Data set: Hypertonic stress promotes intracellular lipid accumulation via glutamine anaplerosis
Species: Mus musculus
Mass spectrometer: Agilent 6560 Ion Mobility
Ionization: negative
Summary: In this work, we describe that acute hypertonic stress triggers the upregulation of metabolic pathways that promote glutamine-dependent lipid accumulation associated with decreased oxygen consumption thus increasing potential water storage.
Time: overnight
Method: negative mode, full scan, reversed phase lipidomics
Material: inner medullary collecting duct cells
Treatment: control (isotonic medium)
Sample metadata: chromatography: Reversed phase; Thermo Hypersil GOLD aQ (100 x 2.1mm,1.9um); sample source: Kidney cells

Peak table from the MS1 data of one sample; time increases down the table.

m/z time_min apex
533.023 10.43 1.1e4
429.016 10.43 1.1e4
279.003 10.43 1.0e4
521.493 10.43 9.8e3
243.004 10.43 9.0e3
251.011 10.43 8.8e3
204.991 10.45 1.6e4
739.041 10.45 9.5e3
229.008 10.45 7.7e3
905.518 10.46 2.2e4
445.016 10.46 1.3e4
333.009 10.46 1.2e4
531.021 10.46 1.1e4
535.021 10.46 1.1e4
211.000 10.46 7.7e3
357.004 10.48 1.4e4
273.009 10.48 1.2e4
283.004 10.48 1.1e4
266.999 10.48 9.6e3
220.985 10.48 9.6e3
581.514 10.48 7.8e3
720.481 10.50 2.3e4
417.013 10.50 1.3e4
289.008 10.50 1.3e4
435.013 10.50 1.3e4
805.488 10.50 1.1e4
551.026 10.50 1.1e4
303.004 10.50 1.1e4
242.988 10.51 1.3e4
529.024 10.51 1.3e4
693.037 10.51 1.1e4
311.005 10.51 9.7e3
782.533 10.51 9.3e3
305.020 10.51 9.0e3
465.018 10.53 1.4e4
264.991 10.53 1.3e4
363.327 10.53 1.3e4
295.002 10.53 1.0e4
599.027 10.53 9.5e3
257.003 10.55 1.3e4
369.008 10.56 1.3e4
381.009 10.56 1.2e4
565.026 10.56 1.1e4
252.991 10.56 8.8e3
483.018 10.58 1.4e4
274.998 10.58 1.3e4
413.012 10.60 1.3e4
327.003 10.60 1.1e4
678.471 10.60 1.0e4
266.988 10.60 9.7e3
265.009 10.60 8.6e3
589.030 10.61 9.9e3
315.006 10.63 1.1e4
734.480 10.66 1.3e4
453.014 10.66 1.2e4
738.508 10.66 9.0e3
353.008 10.68 1.2e4
247.000 10.68 1.2e4
307.003 10.71 1.5e4
650.403 10.71 1.3e4
337.009 10.71 1.2e4
301.005 10.73 1.3e4
543.026 10.73 1.1e4
680.414 10.73 1.0e4
845.588 10.73 9.8e3
298.994 10.75 1.1e4
243.005 10.75 8.4e3
401.010 10.76 1.7e4
269.002 10.76 1.5e4
276.996 10.76 1.4e4
455.016 10.76 1.4e4
557.027 10.76 1.1e4
581.025 10.76 1.1e4
299.012 10.76 8.4e3
291.006 10.78 1.9e4
317.004 10.78 1.2e4
343.005 10.78 1.1e4
407.011 10.78 9.8e3
373.010 10.80 1.7e4
351.007 10.80 1.7e4
369.002 10.80 1.4e4
363.009 10.80 1.4e4
381.008 10.80 1.2e4
244.996 10.80 1.2e4
216.991 10.80 1.0e4
539.025 10.80 9.7e3
751.043 10.80 9.6e3
236.998 10.81 1.5e4
241.007 10.81 1.4e4
387.015 10.81 1.3e4
471.016 10.81 1.2e4
661.034 10.81 1.1e4
485.017 10.81 1.0e4
409.010 10.81 1.0e4
521.022 10.81 9.6e3
666.510 10.81 8.0e3
341.005 10.83 1.9e4
194.990 10.83 1.6e4
505.019 10.83 1.3e4
209.003 10.83 1.2e4
295.001 10.83 1.1e4
349.005 10.83 1.1e4
347.007 10.83 1.0e4
337.027 10.83 1.0e4
567.024 10.83 9.2e3
259.001 10.85 1.9e4
323.010 10.85 1.7e4
309.000 10.85 1.7e4
299.002 10.85 1.1e4
186.999 10.85 1.0e4
555.024 10.85 1.0e4
265.009 10.85 8.6e3
447.018 10.86 1.2e4
473.015 10.86 1.1e4
230.987 10.86 1.1e4
385.011 10.86 1.1e4
212.997 10.86 9.6e3
898.559 10.88 2.1e4
239.059 10.88 1.8e4
359.003 10.88 1.3e4
276.992 10.88 1.3e4
349.008 10.88 1.2e4
587.027 10.88 1.1e4
254.988 10.88 1.1e4
411.013 10.88 1.1e4
263.002 10.88 1.1e4
277.009 10.88 9.5e3
339.007 10.90 1.5e4
437.017 10.90 1.3e4
266.988 10.90 1.0e4
457.017 10.90 1.0e4
745.040 10.90 9.3e3
305.020 10.90 9.1e3
693.470 10.90 8.1e3
631.030 10.91 1.0e4
296.996 10.91 1.0e4
907.056 10.91 8.0e3
782.533 10.91 8.0e3
754.502 10.91 7.7e3
449.015 10.93 1.3e4
242.991 10.93 1.2e4
467.016 10.93 1.2e4
361.009 10.93 1.1e4
501.021 10.93 1.1e4
329.005 10.93 1.1e4
643.033 10.93 1.1e4
725.039 10.93 1.1e4
763.043 10.93 9.1e3
487.019 10.95 1.3e4
337.000 10.95 1.3e4
495.020 10.95 1.2e4
439.014 10.95 1.2e4
541.024 10.95 1.1e4
326.999 10.95 9.7e3
263.004 10.95 9.5e3
864.596 10.95 9.1e3
267.006 10.95 9.1e3
251.003 10.95 9.1e3
319.003 10.96 1.6e4
297.001 10.96 1.1e4
679.533 10.96 1.1e4
375.006 10.96 1.1e4
1173.758 10.96 1.1e4
272.997 10.96 1.1e4
459.017 10.96 1.1e4
635.033 10.96 9.7e3
571.028 10.96 9.5e3
222.999 10.96 8.8e3
891.054 10.96 8.5e3
680.414 10.98 1.4e4
397.013 10.98 1.3e4
497.021 10.98 1.3e4
395.011 10.98 1.2e4
451.016 10.98 1.2e4
713.038 10.98 9.6e3
795.046 10.98 8.9e3
809.047 10.98 8.9e3
650.403 11.00 1.7e4
335.006 11.00 1.3e4
331.003 11.00 1.3e4
519.022 11.00 1.3e4
529.025 11.00 1.2e4
591.029 11.00 1.1e4
345.008 11.00 1.1e4
419.013 11.00 1.1e4
491.019 11.00 1.0e4
715.039 11.00 1.0e4
443.018 11.00 1.0e4
553.025 11.00 9.9e3
228.991 11.00 9.8e3
663.033 11.00 9.8e3
270.997 11.00 9.5e3
734.480 11.00 9.3e3
810.516 11.00 8.6e3
433.014 11.01 1.5e4
383.012 11.01 1.4e4
515.021 11.01 1.3e4
254.993 11.01 1.3e4
509.021 11.01 1.2e4
365.012 11.01 1.2e4
